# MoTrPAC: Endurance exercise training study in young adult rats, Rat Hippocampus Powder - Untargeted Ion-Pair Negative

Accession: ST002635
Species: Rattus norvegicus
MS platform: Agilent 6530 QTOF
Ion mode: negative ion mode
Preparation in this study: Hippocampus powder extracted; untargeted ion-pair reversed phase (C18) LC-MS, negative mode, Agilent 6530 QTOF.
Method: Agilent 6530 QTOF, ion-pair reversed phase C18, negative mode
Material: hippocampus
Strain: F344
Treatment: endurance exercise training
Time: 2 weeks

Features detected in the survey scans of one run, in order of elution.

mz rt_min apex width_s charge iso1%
754.467 16.41 1.0e3 14 - -
889.522 16.43 2.8e3 13 1 59
443.247 16.43 1.3e3 10 - -
915.527 16.43 9.7e2 28 - -
467.287 16.45 1.4e3 8 - -
307.265 16.45 1.0e3 8 - -
998.745 16.45 9.8e2 39 - -
506.243 16.45 9.5e2 6 - -
913.582 16.46 1.5e3 8 1 70
859.513 16.46 1.0e3 21 - -
931.528 16.48 1.6e3 38 - -
491.326 16.48 1.4e3 21 - -
854.519 16.48 1.1e3 24 - -
1165.926 16.50 9.8e2 48 - -
822.607 16.51 3.7e3 27 - -
861.505 16.51 3.0e3 6 1 75
982.018 16.51 1.6e3 31 - -
1094.017 16.51 1.4e3 10 - -
812.506 16.51 1.1e3 36 - -
1115.501 16.53 2.8e3 8 2 126
269.248 16.53 1.6e3 5 - -
580.341 16.53 1.6e3 7 - -
494.330 16.53 1.4e3 19 - -
340.210 16.53 9.6e2 14 - -
1083.026 16.55 4.2e3 8 2 88
1157.991 16.55 1.7e3 9 2 75
937.576 16.55 9.9e2 9 1 63
909.536 16.55 9.6e2 18 - -
1094.517 16.56 2.0e3 8 2 86
962.542 16.56 1.7e3 67 1 60
410.162 16.56 1.2e3 26 - -
826.489 16.58 1.6e3 25 - -
748.485 16.58 1.1e3 15 - -
850.525 16.58 9.3e2 5 - -
878.558 16.61 1.4e3 16 - -
390.001 16.61 1.2e3 48 - -
749.486 16.61 1.1e3 9 - -
465.317 16.61 1.0e3 7 - -
874.582 16.63 1.4e3 9 - -
459.329 16.63 1.2e3 10 - -
